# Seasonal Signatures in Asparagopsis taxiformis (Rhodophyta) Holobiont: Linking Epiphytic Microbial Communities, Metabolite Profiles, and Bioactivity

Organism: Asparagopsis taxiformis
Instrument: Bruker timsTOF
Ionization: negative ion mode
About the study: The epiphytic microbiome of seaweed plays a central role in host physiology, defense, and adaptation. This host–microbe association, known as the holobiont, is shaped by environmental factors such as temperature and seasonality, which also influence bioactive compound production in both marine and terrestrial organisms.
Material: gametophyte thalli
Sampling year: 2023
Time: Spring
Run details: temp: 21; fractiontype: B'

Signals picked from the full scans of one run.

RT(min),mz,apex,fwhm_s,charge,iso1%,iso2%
11.96,116.9725,1.7e3,22,-,-,-
11.96,188.9056,1.4e3,20,-,-,-
12.00,237.8718,1.4e3,19,-,-,-
12.02,156.9211,2.6e3,66,-,-,-
12.02,238.8705,2.2e3,19,-,-,-
12.02,234.8724,1.8e3,10,-,-,-
12.02,474.8484,1.6e3,26,-,-,-
12.04,162.8936,1.9e3,24,-,-,-
12.04,156.8951,1.4e3,7,-,-,-
12.06,192.9116,2.5e3,50,-,-,-
12.06,668.7334,1.3e3,20,-,-,-
12.08,240.8712,2.5e3,25,-,-,-
12.08,394.8529,1.6e3,18,-,-,-
12.08,160.8930,1.3e3,8,-,-,-
12.10,184.9681,1.7e3,28,-,-,-
12.10,159.8938,1.5e3,9,-,-,-
12.10,840.6991,1.2e3,5,-,-,-
12.12,652.7895,1.3e3,12,-,-,-
12.14,436.8368,1.1e3,7,-,-,-
12.16,416.8998,2.4e3,43,-,-,-
12.16,428.8611,2.4e3,17,-,-,-
12.16,580.8126,1.8e3,37,-,-,-
12.16,534.8234,1.7e3,12,-,-,-
12.16,468.8539,1.5e3,8,-,-,-
12.17,375.8552,2.8e3,31,-,-,-
12.17,562.8003,2.4e3,29,-,-,-
12.17,522.8067,2.2e3,37,-,-,-
12.17,408.8559,2.2e3,30,-,-,-
12.17,540.8216,1.9e3,42,-,-,-
12.17,930.6909,1.8e3,17,-,-,-
12.19,665.7807,2.1e3,17,-,-,-
12.19,216.9345,1.8e3,17,-,-,-
12.19,355.8738,1.7e3,20,-,-,-
12.19,620.7859,1.5e3,8,-,-,-
12.19,328.8906,1.3e3,8,-,-,-
12.21,384.8765,2.3e3,43,-,-,-
12.21,640.7834,2.2e3,25,-,-,-
12.21,632.7952,2.2e3,22,-,-,-
12.21,368.8487,1.5e3,22,-,-,-
12.21,562.7695,1.5e3,30,-,-,-
12.23,395.8511,2.0e3,30,-,-,-
12.23,428.8378,1.8e3,24,-,-,-
12.23,628.7710,1.6e3,28,-,-,-
12.23,587.7994,1.6e3,8,-,-,-
12.23,362.8914,1.5e3,19,-,-,-
12.23,414.8660,1.3e3,12,-,-,-
12.24,270.9427,2.3e3,60,-,-,-
12.24,482.8714,2.0e3,28,-,-,-
12.24,685.7760,1.5e3,11,-,-,-
12.24,381.8782,1.4e3,12,-,-,-
12.24,373.8861,1.3e3,20,-,-,-
12.26,579.8124,2.4e3,27,-,-,-
12.26,417.8612,2.3e3,41,-,-,-
12.26,496.7966,2.1e3,32,-,-,-
12.26,559.8160,1.8e3,22,-,-,-
12.26,166.9575,1.6e3,38,-,-,-
12.26,758.7532,1.2e3,11,-,-,-
12.29,246.9429,2.1e3,49,-,-,-
12.31,375.8700,1.8e3,16,-,-,-
12.35,310.9353,2.5e3,74,-,-,-
12.36,436.8437,2.2e3,44,-,-,-
12.36,564.7917,1.6e3,16,-,-,-
12.36,476.8373,1.5e3,25,-,-,-
12.38,182.9889,1.3e3,5,-,-,-
12.40,273.8834,1.4e3,20,-,-,-
12.43,368.8842,1.4e3,22,-,-,-
12.45,134.9731,1.5e3,39,-,-,-
12.48,370.8728,2.8e3,40,-,-,-
12.48,264.9085,2.3e3,69,-,-,-
12.53,328.8809,1.2e3,4,-,-,-
12.55,255.2333,1.3e3,14,-,-,-
12.57,204.9708,2.0e3,114,-,-,-
12.62,304.9015,1.4e3,16,-,-,-
12.64,222.9151,1.3e3,7,-,-,-
12.67,330.8800,1.7e3,44,-,-,-
12.77,118.9516,1.3e3,19,-,-,-
12.84,154.9473,1.6e3,41,-,-,-
12.84,142.9964,1.4e3,11,-,-,-
12.88,224.9160,1.9e3,71,-,-,-
13.07,255.2332,1.4e3,10,-,-,-
13.29,255.2329,1.4e3,23,-,-,-
13.31,217.0032,2.7e3,43,-,-,-
13.36,142.9962,1.6e3,15,-,-,-
13.37,192.9115,1.2e3,9,-,-,-
13.43,154.9476,1.4e3,8,-,-,-
13.43,370.8732,1.2e3,18,-,-,-
13.49,156.9434,1.6e3,31,-,-,-
13.49,291.8961,1.5e3,16,-,-,-
13.49,367.8827,1.2e3,12,-,-,-
13.53,364.8749,1.5e3,10,-,-,-
13.53,344.8782,1.3e3,11,-,-,-
13.55,500.8151,1.9e3,37,-,-,-
13.55,417.8579,1.5e3,12,-,-,-
13.56,347.8871,1.8e3,11,-,-,-
13.58,288.8877,1.8e3,64,-,-,-
13.58,416.8996,1.5e3,18,-,-,-
13.58,311.8926,1.1e3,10,-,-,-
13.60,306.8976,1.3e3,23,-,-,-
13.62,434.8516,2.5e3,124,-,-,-
13.62,522.8060,1.5e3,8,-,-,-
